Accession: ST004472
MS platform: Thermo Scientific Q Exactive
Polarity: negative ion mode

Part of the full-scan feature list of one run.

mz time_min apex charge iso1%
447.133 3.63 1.4e5 1 22
146.061 3.63 9.1e4 - -
361.064 3.63 7.4e4 - -
169.077 3.63 6.7e4 - -
188.905 3.63 6.4e4 - -
336.898 3.64 1.2e5 1 25
414.301 3.64 1.0e5 1 26
269.248 3.64 8.0e4 1 22
143.990 3.65 2.0e5 1 9
248.997 3.65 1.4e5 - -
255.103 3.65 1.1e5 - -
159.000 3.65 7.5e4 - -
121.004 3.66 4.7e4 - -
148.906 3.67 4.9e4 - -
176.071 3.68 1.9e5 - -
157.053 3.68 9.0e4 - -
158.039 3.68 4.6e4 - -
118.004 3.69 5.6e4 - -
92.050 3.70 1.8e5 - -
157.997 3.71 1.5e5 - -
315.253 3.72 5.7e4 1 21
164.035 3.73 4.4e5 1 9
158.125 3.73 3.0e5 - -
120.045 3.73 9.8e4 - -
257.239 3.76 1.2e5 - -
157.998 3.77 3.7e5 - -
181.941 3.81 5.6e4 - -
157.997 3.82 3.5e5 - -
356.171 3.82 1.8e5 1 17
295.182 3.82 4.7e4 - -
241.217 3.86 1.3e5 1 19
264.008 3.86 1.1e5 - -
158.125 3.90 2.5e5 - -
157.996 3.94 1.7e5 - -
158.125 3.95 2.2e5 - -
181.077 3.97 1.3e5 1 12
96.960 4.01 9.5e4 - -
98.949 4.02 9.3e4 - -
417.321 4.04 4.9e5 1 20
249.051 4.07 4.8e5 1 13
258.920 4.07 2.0e5 - -
221.104 4.07 1.3e5 - -
213.186 4.07 8.2e4 - -
300.967 4.07 7.1e4 - -
222.990 4.07 6.7e4 - -
186.077 4.07 6.4e4 - -
205.159 4.07 5.9e4 - -
282.073 4.07 4.8e4 - -
158.125 4.09 2.0e5 - -
198.954 4.09 1.4e5 - -
276.931 4.09 1.2e5 - -
339.927 4.09 6.4e4 - -
167.061 4.11 3.7e5 1 12
214.108 4.11 2.2e5 - -
146.966 4.11 2.1e5 - -
161.108 4.11 5.2e4 - -
401.087 4.14 1.7e5 1 18
94.951 4.14 1.4e5 - -
107.050 4.14 1.3e5 - -
365.117 4.14 6.9e4 - -
301.119 4.14 6.7e4 - -
257.924 4.14 5.0e4 - -
132.082 4.16 3.0e5 1 9
239.059 4.16 2.9e5 1 9
165.040 4.16 2.1e5 - -
118.030 4.16 2.0e5 - -
223.028 4.16 1.6e5 - -
105.979 4.16 1.5e5 - -
232.979 4.16 1.3e5 - -
313.078 4.16 9.1e4 - -
96.985 4.16 6.9e4 - -
105.046 4.16 6.7e4 - -
155.947 4.16 5.3e4 - -
91.022 4.16 4.8e4 - -
95.980 4.19 4.4e5 - -
179.035 4.19 3.8e5 1 12
183.066 4.19 3.8e5 1 9
203.082 4.19 3.2e5 1 11
236.105 4.19 2.9e5 - -
185.154 4.19 2.9e5 - -
96.977 4.19 2.6e5 - -
221.154 4.19 2.5e5 - -
297.243 4.19 2.1e5 1 23
176.071 4.19 2.0e5 - -
151.040 4.19 1.6e5 - -
130.059 4.19 1.6e5 - -
120.016 4.19 1.3e5 - -
249.088 4.19 1.1e5 - -
331.267 4.19 1.1e5 - -
205.061 4.19 1.1e5 - -
143.061 4.19 1.1e5 - -
108.021 4.19 1.0e5 - -
153.067 4.19 7.6e4 - -
235.121 4.19 7.5e4 - -
512.267 4.19 7.1e4 - -
167.019 4.19 6.7e4 - -
149.969 4.19 6.6e4 - -
117.019 4.19 5.8e4 - -
149.009 4.19 4.8e4 - -
269.212 4.21 5.0e5 1 16
147.012 4.21 2.1e5 - -
99.008 4.21 1.8e5 - -
108.045 4.21 1.6e5 - -
156.001 4.21 1.3e5 - -
287.103 4.21 1.2e5 - -
209.154 4.21 1.0e5 - -
152.046 4.21 9.8e4 - -
84.009 4.21 8.7e4 - -
136.991 4.21 8.2e4 - -
201.103 4.21 7.9e4 - -
352.212 4.21 7.7e4 - -
180.030 4.21 7.4e4 - -
220.146 4.21 7.1e4 - -
291.114 4.21 6.4e4 - -
178.014 4.21 5.9e4 - -
103.040 4.21 5.7e4 - -
112.999 4.21 5.6e4 - -
209.067 4.21 5.3e4 - -
79.957 4.21 5.2e4 - -
138.056 4.21 5.0e4 - -
96.976 4.21 5.0e4 - -
253.087 4.21 5.0e4 - -
351.221 4.21 4.8e4 - -
167.071 4.21 4.5e4 - -
177.055 4.21 4.4e4 - -
80.916 4.24 4.2e5 - -
116.928 4.24 3.9e5 - -
78.918 4.24 3.6e5 - -
181.017 4.24 3.1e5 - -
135.945 4.24 2.5e5 - -
166.050 4.24 2.2e5 - -
200.092 4.24 2.0e5 - -
253.144 4.24 1.6e5 - -
196.025 4.24 1.6e5 - -
289.101 4.24 1.5e5 - -
137.986 4.24 1.4e5 - -
191.979 4.24 1.3e5 - -
167.020 4.24 1.1e5 - -
119.050 4.24 1.0e5 - -
137.940 4.24 1.0e5 - -
167.035 4.24 9.7e4 - -
145.087 4.24 8.5e4 - -
255.196 4.24 7.2e4 - -
191.107 4.24 7.2e4 - -
257.175 4.24 6.5e4 - -
309.170 4.24 6.3e4 - -
295.227 4.24 5.5e4 - -
236.165 4.24 5.1e4 - -
117.928 4.24 4.8e4 - -
325.184 4.24 4.6e4 - -
213.015 4.24 4.4e4 - -
131.037 4.26 4.0e5 - -
329.152 4.26 3.8e5 - -
75.008 4.26 3.7e5 - -
165.055 4.26 3.2e5 - -
92.050 4.26 3.2e5 - -
173.072 4.26 3.1e5 - -
131.069 4.26 3.0e5 - -
299.259 4.26 2.9e5 - -
118.066 4.26 2.4e5 - -
149.024 4.26 2.2e5 - -
330.918 4.26 2.0e5 - -
187.054 4.26 1.9e5 - -
145.053 4.26 1.6e5 - -
131.050 4.26 1.5e5 - -
281.041 4.26 1.4e5 - -
241.180 4.26 1.4e5 - -
92.928 4.26 1.2e5 - -
173.118 4.26 1.2e5 - -
331.149 4.26 1.1e5 - -
156.066 4.26 1.0e5 - -
312.908 4.26 9.9e4 - -
158.028 4.26 9.5e4 - -
100.004 4.26 8.8e4 - -
160.043 4.26 8.8e4 - -
391.288 4.26 8.6e4 - -
227.165 4.26 7.9e4 - -
113.024 4.26 7.7e4 - -
185.038 4.26 6.3e4 - -
122.975 4.26 6.0e4 - -
144.101 4.26 5.3e4 - -
145.050 4.26 5.3e4 - -
200.119 4.26 4.8e4 - -
183.139 4.26 4.7e4 - -
327.181 4.26 4.4e4 - -
112.015 4.26 4.4e4 - -
141.045 4.26 4.1e4 - -
93.034 4.28 5.0e5 - -
345.087 4.28 4.5e5 - -
235.181 4.28 4.3e5 - -
155.082 4.28 4.1e5 - -
128.071 4.28 3.9e5 - -
592.363 4.28 3.7e5 2 82
165.019 4.28 3.5e5 - -
255.171 4.28 3.3e5 - -
162.019 4.28 3.2e5 - -
233.002 4.28 2.3e5 - -
200.049 4.28 2.1e5 - -
349.086 4.28 2.1e5 - -
255.054 4.28 2.0e5 - -
213.149 4.28 1.8e5 - -
170.082 4.28 1.8e5 - -
185.118 4.28 1.7e5 - -
183.041 4.28 1.7e5 - -
189.067 4.28 1.5e5 - -
141.092 4.28 1.3e5 - -
199.134 4.28 1.3e5 - -
227.028 4.28 1.3e5 - -
84.020 4.28 1.2e5 - -
88.004 4.28 1.2e5 - -
155.107 4.28 1.1e5 - -
173.004 4.28 1.1e5 - -
215.165 4.28 1.1e5 - -
201.113 4.28 1.0e5 - -
243.196 4.28 1.0e5 - -
285.207 4.28 1.0e5 - -
168.030 4.28 9.8e4 - -
178.050 4.28 8.5e4 - -
203.046 4.28 8.4e4 - -
139.076 4.28 8.1e4 - -
187.097 4.28 8.0e4 - -
71.013 4.28 7.8e4 - -
313.238 4.28 7.4e4 - -
159.102 4.28 7.0e4 - -
185.081 4.28 6.7e4 - -
127.076 4.28 6.6e4 - -
96.969 4.28 6.5e4 - -
287.222 4.28 6.3e4 - -
166.062 4.28 6.2e4 - -
211.134 4.28 6.1e4 - -
187.133 4.28 5.8e4 - -
311.222 4.28 5.8e4 - -
114.019 4.28 5.6e4 - -
142.051 4.28 5.2e4 - -
206.045 4.28 5.0e4 - -
134.024 4.28 4.9e4 - -
143.990 4.28 4.7e4 - -
191.046 4.28 4.6e4 - -
192.030 4.28 4.1e4 - -
184.061 4.31 4.3e5 - -
98.024 4.31 4.1e5 - -
267.090 4.31 4.0e5 1 8
87.045 4.31 4.0e5 - -
279.098 4.31 3.9e5 - -
156.030 4.31 3.6e5 - -
85.029 4.31 3.3e5 - -
313.094 4.31 3.1e5 - -
154.051 4.31 2.8e5 - -
214.072 4.31 2.7e5 - -
185.035 4.31 2.6e5 - -
195.088 4.31 2.6e5 - -
218.093 4.31 2.0e5 1 14
140.035 4.31 2.0e5 - -
170.045 4.31 1.7e5 - -
124.040 4.31 1.7e5 - -
215.014 4.31 1.6e5 - -
196.061 4.31 1.5e5 - -
373.115 4.31 1.1e5 - -
161.035 4.31 1.0e5 - -
125.035 4.31 9.0e4 - -
157.087 4.31 8.9e4 - -
111.020 4.31 8.5e4 - -
176.035 4.31 7.0e4 - -
126.019 4.31 7.0e4 - -
217.011 4.31 6.4e4 - -
113.035 4.31 6.3e4 - -
122.024 4.31 6.2e4 - -
150.056 4.31 6.1e4 - -
136.891 4.31 5.5e4 - -
183.102 4.31 4.3e4 - -
136.863 4.31 4.2e4 - -
135.971 4.33 4.9e5 - -
165.078 4.33 2.3e5 - -
263.114 4.33 1.2e5 - -
137.083 4.33 8.7e4 - -
357.155 4.33 8.2e4 - -
261.033 4.33 8.1e4 - -
112.040 4.33 4.8e4 - -
127.051 4.33 4.5e4 - -
297.134 4.35 1.7e5 - -
894.584 4.35 9.4e4 1 53
868.605 4.38 4.4e5 1 51
870.585 4.38 4.2e5 1 50
892.605 4.38 1.2e5 1 42
342.079 4.38 5.5e4 - -
197.093 4.38 4.9e4 - -
188.905 4.38 4.8e4 - -
864.574 4.40 1.4e5 1 63
866.554 4.40 1.4e5 1 50
106.041 4.40 1.2e5 - -
306.103 4.40 5.9e4 - -
279.092 4.40 5.9e4 - -
369.098 4.40 4.2e4 - -
840.575 4.43 3.9e5 1 50
842.554 4.43 3.3e5 1 50
212.067 4.43 6.4e4 - -
96.009 4.45 2.2e5 - -
281.107 4.48 4.7e4 - -
844.606 4.50 1.8e5 1 52
846.585 4.50 1.5e5 1 51
251.097 4.50 1.0e5 - -
100.022 4.50 9.2e4 - -
168.056 4.50 7.2e4 - -
172.061 4.50 4.7e4 - -
816.574 4.52 2.9e5 1 47
187.051 4.52 2.3e5 1 10
818.554 4.52 2.3e5 1 49
112.985 4.52 1.6e5 - -
295.086 4.52 5.7e4 - -
263.052 4.52 4.4e4 - -
181.061 4.57 3.6e5 1 7
130.931 4.57 1.9e5 - -
132.929 4.57 8.2e4 - -
77.969 4.57 6.1e4 - -
155.947 4.57 5.6e4 - -
78.967 4.57 4.4e4 - -
95.010 4.60 1.2e5 - -
78.986 4.60 7.6e4 - -
102.056 4.60 5.1e4 - -
257.924 4.60 5.0e4 - -
121.014 4.62 8.6e4 - -
146.082 4.62 5.0e4 - -
119.035 4.62 4.6e4 - -
194.905 4.65 2.3e5 - -
276.931 4.65 1.5e5 - -
174.954 4.65 8.1e4 - -
336.898 4.67 1.3e5 1 25
166.983 4.67 1.0e5 - -
232.924 4.67 8.4e4 - -
135.050 4.67 6.4e4 - -
235.953 4.70 4.4e5 - -
278.000 4.70 8.4e4 - -
97.040 4.70 7.0e4 - -
72.009 4.70 6.8e4 - -
194.939 4.70 5.0e4 - -
173.957 4.72 1.3e5 - -
86.024 4.74 1.2e5 - -
196.994 4.77 3.4e5 - -
258.921 4.77 2.0e5 - -
120.020 4.77 8.4e4 - -
236.953 4.77 6.2e4 - -
124.051 4.84 1.8e5 - -
95.010 4.84 1.0e5 - -
105.989 4.84 6.4e4 - -
313.931 4.87 5.9e4 - -
221.030 4.87 4.6e4 - -
156.990 4.89 6.3e4 - -
158.126 4.89 5.6e4 - -
138.019 4.99 2.8e5 - -
205.061 4.99 2.4e5 1 10
158.124 5.01 8.8e4 - -
94.030 5.04 7.2e4 - -
193.071 5.04 5.3e4 - -
80.965 5.04 4.4e4 - -
109.040 5.06 3.4e5 1 7
136.040 5.06 1.7e5 - -
300.968 5.09 1.0e5 - -
159.009 5.09 5.4e4 - -
158.126 5.09 4.8e4 - -
221.104 5.14 1.1e5 - -
147.032 5.14 6.0e4 - -
209.045 5.16 1.3e5 - -
102.038 5.16 9.2e4 - -
148.906 5.16 9.0e4 - -
105.038 5.16 9.0e4 - -
222.990 5.16 7.6e4 - -
155.027 5.16 6.4e4 - -
158.126 5.16 4.9e4 - -
134.973 5.19 5.9e4 - -
176.983 5.21 5.3e4 - -
375.131 5.21 5.1e4 - -
146.908 5.23 2.0e5 - -
335.124 5.23 1.6e5 1 18
110.024 5.23 1.3e5 - -
94.951 5.23 1.1e5 - -
147.946 5.23 9.9e4 - -
146.966 5.23 6.3e4 - -
242.176 5.23 6.2e4 - -
215.837 5.23 6.0e4 - -
149.944 5.23 4.9e4 - -
220.178 5.23 4.3e4 - -
283.083 5.26 1.2e5 1 13
115.003 5.26 4.8e4 - -
141.017 5.28 4.3e5 - -
226.801 5.28 4.2e4 - -
224.803 5.31 1.0e5 - -
147.066 5.33 1.1e5 - -
224.165 5.33 5.2e4 - -
210.931 5.38 4.5e5 - -
286.912 5.38 1.1e5 - -
119.947 5.38 9.3e4 - -
314.905 5.38 6.3e4 - -
288.909 5.38 4.9e4 - -
250.981 5.41 2.8e5 - -
219.175 5.41 2.4e5 - -
327.076 5.41 1.8e5 1 13
209.934 5.41 1.2e5 - -
252.978 5.41 1.0e5 - -
206.082 5.41 8.1e4 - -
157.998 5.41 6.7e4 - -
